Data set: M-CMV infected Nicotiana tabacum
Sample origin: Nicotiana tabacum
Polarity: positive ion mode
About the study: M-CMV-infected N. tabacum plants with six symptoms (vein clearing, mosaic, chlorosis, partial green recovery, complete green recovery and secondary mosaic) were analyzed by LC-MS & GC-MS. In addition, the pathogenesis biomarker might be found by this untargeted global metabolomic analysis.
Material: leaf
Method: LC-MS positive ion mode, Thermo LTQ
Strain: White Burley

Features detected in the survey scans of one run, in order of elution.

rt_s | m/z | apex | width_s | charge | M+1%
163 | 448.1 | 2.3e4 | 2 | 1 | 27
163 | 336.3 | 2.1e4 | 2 | 1 | 30
163 | 324.5 | 1.9e4 | 3 | - | -
163 | 213.0 | 1.6e4 | 6 | - | -
163 | 517.1 | 1.2e4 | 5 | - | -
163 | 357.4 | 6.0e4 | 2 | - | -
163 | 295.8 | 4.7e4 | 4 | 1 | 25
163 | 348.3 | 3.7e4 | 3 | - | -
163 | 119.0 | 2.7e4 | 5 | - | -
163 | 713.6 | 2.2e4 | 2 | 1 | 34
163 | 497.5 | 1.4e4 | 2 | - | -
163 | 496.5 | 1.2e4 | 7 | - | -
163 | 295.3 | 4.8e4 | 3 | - | -
163 | 212.1 | 2.3e4 | 4 | - | -
163 | 349.4 | 1.7e4 | 2 | - | -
163 | 465.4 | 1.6e4 | 3 | - | -
163 | 237.1 | 1.2e4 | 5 | - | -
164 | 414.2 | 3.7e4 | 2 | - | -
164 | 210.0 | 3.2e4 | 4 | - | -
164 | 246.1 | 1.9e4 | 5 | - | -
164 | 460.4 | 1.2e4 | 5 | - | -
164 | 235.8 | 3.1e4 | 3 | - | -
164 | 419.3 | 2.0e4 | 2 | - | -
165 | 115.2 | 3.4e4 | 4 | - | -
165 | 85.1 | 2.9e4 | 5 | - | -
165 | 440.4 | 1.8e4 | 4 | - | -
165 | 235.2 | 1.5e4 | 4 | - | -
165 | 405.4 | 1.2e4 | 3 | - | -
165 | 138.0 | 2.3e4 | 5 | - | -
165 | 441.2 | 1.9e4 | 6 | - | -
165 | 129.0 | 1.8e4 | 6 | - | -
165 | 434.2 | 1.8e4 | 2 | - | -
165 | 190.1 | 1.8e4 | 5 | - | -
165 | 519.2 | 1.4e4 | 3 | - | -
165 | 311.4 | 1.3e4 | 2 | - | -
166 | 439.3 | 3.2e4 | 2 | - | -
166 | 468.4 | 2.1e4 | 2 | - | -
166 | 326.3 | 1.6e4 | 2 | - | -
166 | 320.9 | 1.6e4 | 1 | - | -
166 | 378.4 | 1.4e4 | 2 | - | -
166 | 415.4 | 1.1e4 | 5 | - | -
166 | 377.3 | 3.1e4 | 2 | - | -
166 | 260.1 | 1.9e4 | 7 | - | -
166 | 653.1 | 1.6e4 | 3 | - | -
166 | 337.6 | 1.3e4 | 2 | - | -
166 | 489.4 | 1.3e4 | 11 | 1 | 44
166 | 386.1 | 1.1e4 | 4 | - | -
166 | 622.3 | 1.1e4 | 3 | - | -
166 | 508.2 | 4.5e4 | 2 | - | -
166 | 283.0 | 4.5e4 | 2 | - | -
166 | 653.9 | 3.5e4 | 2 | - | -
166 | 561.4 | 2.9e4 | 2 | - | -
166 | 306.1 | 2.4e4 | 2 | - | -
166 | 738.2 | 2.2e4 | 2 | - | -
166 | 387.1 | 2.1e4 | 2 | - | -
166 | 480.9 | 2.1e4 | 2 | - | -
166 | 328.3 | 1.7e4 | 3 | - | -
166 | 423.0 | 1.7e4 | 2 | - | -
166 | 636.2 | 1.5e4 | 2 | - | -
166 | 369.0 | 1.5e4 | 2 | - | -
166 | 617.6 | 1.4e4 | 2 | - | -
166 | 573.9 | 1.2e4 | 2 | - | -
166 | 552.3 | 1.2e4 | 2 | - | -
166 | 784.8 | 1.2e4 | 3 | - | -
166 | 857.7 | 1.2e4 | 2 | - | -
167 | 224.1 | 4.2e4 | 3 | - | -
167 | 853.8 | 3.9e4 | 2 | - | -
167 | 284.1 | 3.4e4 | 2 | - | -
167 | 233.0 | 3.3e4 | 2 | - | -
167 | 230.2 | 3.3e4 | 3 | - | -
167 | 482.4 | 3.1e4 | 2 | - | -
167 | 275.9 | 2.8e4 | 2 | - | -
167 | 362.1 | 2.8e4 | 2 | - | -
167 | 499.3 | 2.7e4 | 2 | - | -
167 | 259.8 | 2.0e4 | 3 | - | -
167 | 380.4 | 1.7e4 | 4 | - | -
167 | 384.2 | 1.7e4 | 3 | - | -
167 | 589.9 | 1.7e4 | 3 | - | -
167 | 872.9 | 1.6e4 | 2 | - | -
167 | 504.4 | 1.6e4 | 3 | - | -
167 | 488.2 | 1.5e4 | 6 | - | -
167 | 352.1 | 1.4e4 | 5 | - | -
167 | 154.2 | 1.4e4 | 2 | - | -
167 | 875.8 | 1.3e4 | 2 | - | -
167 | 285.1 | 1.2e4 | 6 | - | -
167 | 741.0 | 1.2e4 | 2 | - | -
167 | 419.3 | 5.5e4 | 2 | 1 | 28
167 | 427.6 | 4.1e4 | 3 | - | -
167 | 501.3 | 4.0e4 | 2 | - | -
167 | 351.0 | 3.2e4 | 3 | - | -
167 | 656.3 | 2.9e4 | 2 | 1 | 29
167 | 339.2 | 2.6e4 | 3 | - | -
167 | 321.4 | 2.4e4 | 2 | - | -
167 | 421.3 | 1.9e4 | 3 | - | -
167 | 596.2 | 1.7e4 | 2 | - | -
167 | 422.5 | 1.4e4 | 2 | - | -
167 | 855.4 | 1.3e4 | 2 | - | -
167 | 368.0 | 1.1e4 | 4 | - | -
167 | 343.3 | 1.1e4 | 4 | - | -
167 | 661.8 | 1.1e4 | 4 | - | -
168 | 349.3 | 3.2e4 | 1 | - | -
168 | 498.2 | 3.2e4 | 4 | - | -
168 | 223.2 | 2.9e4 | 5 | - | -
168 | 340.3 | 2.4e4 | 3 | - | -
168 | 333.0 | 2.3e4 | 3 | - | -
168 | 502.4 | 2.3e4 | 3 | 1 | 37
168 | 500.4 | 2.1e4 | 7 | - | -
168 | 466.4 | 1.8e4 | 2 | - | -
168 | 651.0 | 1.4e4 | 3 | - | -
168 | 447.3 | 1.3e4 | 4 | - | -
168 | 312.4 | 1.2e4 | 6 | - | -
168 | 282.1 | 4.1e4 | 2 | - | -
168 | 379.4 | 3.3e4 | 3 | - | -
168 | 463.9 | 2.6e4 | 2 | - | -
168 | 445.4 | 2.6e4 | 2 | - | -
168 | 339.5 | 1.8e4 | 3 | - | -
168 | 556.2 | 1.4e4 | 3 | - | -
168 | 354.0 | 1.3e4 | 2 | - | -
168 | 374.2 | 6.4e4 | 2 | - | -
168 | 570.1 | 2.7e4 | 2 | - | -
168 | 513.4 | 2.3e4 | 2 | 1 | 38
168 | 640.6 | 1.6e4 | 4 | - | -
168 | 434.2 | 1.5e4 | 3 | - | -
168 | 615.5 | 1.4e4 | 2 | 1 | 29
168 | 575.2 | 1.2e4 | 3 | - | -
168 | 410.3 | 1.2e4 | 4 | - | -
169 | 424.2 | 3.6e4 | 2 | - | -
169 | 358.3 | 3.3e4 | 2 | - | -
169 | 194.1 | 3.0e4 | 11 | - | -
169 | 429.4 | 2.2e4 | 2 | - | -
169 | 437.3 | 2.1e4 | 3 | - | -
169 | 353.2 | 1.9e4 | 3 | - | -
169 | 411.4 | 3.9e4 | 2 | - | -
169 | 175.1 | 2.1e4 | 3 | - | -
169 | 452.2 | 1.6e4 | 2 | - | -
169 | 310.2 | 1.5e4 | 3 | - | -
170 | 375.2 | 2.4e4 | 3 | - | -
170 | 265.5 | 2.0e4 | 3 | - | -
170 | 363.3 | 1.4e4 | 6 | - | -
170 | 617.6 | 1.2e4 | 2 | - | -
170 | 413.3 | 1.1e4 | 4 | - | -
170 | 335.3 | 1.1e4 | 2 | - | -
170 | 312.2 | 5.9e4 | 2 | 1 | 36
170 | 266.2 | 3.7e4 | 3 | - | -
170 | 174.1 | 2.8e4 | 4 | - | -
170 | 390.6 | 2.6e4 | 9 | - | -
170 | 317.3 | 2.4e4 | 2 | - | -
170 | 311.6 | 2.2e4 | 2 | - | -
170 | 405.6 | 2.0e4 | 3 | - | -
170 | 496.3 | 1.9e4 | 2 | - | -
170 | 309.2 | 1.4e4 | 6 | - | -
171 | 236.1 | 2.7e4 | 5 | - | -
171 | 318.2 | 1.9e4 | 2 | - | -
171 | 348.0 | 1.5e4 | 2 | - | -
171 | 232.0 | 1.5e4 | 11 | - | -
171 | 126.1 | 1.2e4 | 9 | - | -
171 | 121.1 | 1.1e4 | 11 | - | -
171 | 532.5 | 1.1e4 | 2 | - | -
171 | 108.0 | 1.1e4 | 18 | - | -
171 | 340.3 | 5.6e4 | 2 | - | -
171 | 341.3 | 2.2e4 | 2 | - | -
171 | 191.1 | 1.5e4 | 10 | - | -
172 | 339.3 | 3.3e4 | 3 | - | -
172 | 347.4 | 2.2e4 | 8 | - | -
172 | 465.3 | 1.3e4 | 2 | - | -
172 | 456.2 | 1.1e4 | 4 | 1 | 48
172 | 188.1 | 3.7e4 | 2 | - | -
172 | 327.2 | 2.5e4 | 2 | - | -
172 | 487.2 | 1.5e4 | 2 | - | -
172 | 245.3 | 2.0e4 | 4 | - | -
172 | 362.2 | 1.4e4 | 2 | - | -
173 | 356.1 | 5.4e4 | 2 | - | -
173 | 484.4 | 4.3e4 | 2 | 1 | 27
173 | 562.9 | 4.2e4 | 1 | - | -
173 | 162.2 | 2.8e4 | 15 | - | -
173 | 361.2 | 2.3e4 | 2 | - | -
173 | 355.3 | 2.1e4 | 2 | - | -
173 | 380.1 | 1.5e4 | 2 | - | -
173 | 373.1 | 1.3e4 | 3 | - | -
173 | 565.3 | 1.3e4 | 2 | - | -
173 | 316.2 | 1.2e4 | 5 | - | -
173 | 177.1 | 1.1e4 | 26 | - | -
173 | 442.3 | 1.1e4 | 2 | - | -
173 | 287.1 | 4.3e4 | 3 | - | -
173 | 286.3 | 2.4e4 | 3 | - | -
173 | 440.3 | 2.1e4 | 5 | - | -
173 | 178.1 | 1.8e4 | 5 | - | -
173 | 557.7 | 1.6e4 | 3 | 1 | 51
173 | 496.6 | 1.4e4 | 3 | - | -
173 | 393.3 | 1.4e4 | 2 | - | -
173 | 297.2 | 1.4e4 | 6 | - | -
173 | 344.3 | 1.2e4 | 3 | 1 | 37
173 | 383.8 | 1.2e4 | 3 | - | -
173 | 579.1 | 1.1e4 | 2 | - | -
173 | 416.3 | 5.2e4 | 2 | 1 | 21
173 | 395.3 | 1.9e4 | 3 | - | -
173 | 470.5 | 1.6e4 | 3 | - | -
173 | 241.2 | 1.4e4 | 2 | - | -
173 | 505.2 | 1.4e4 | 3 | - | -
173 | 368.0 | 1.3e4 | 3 | - | -
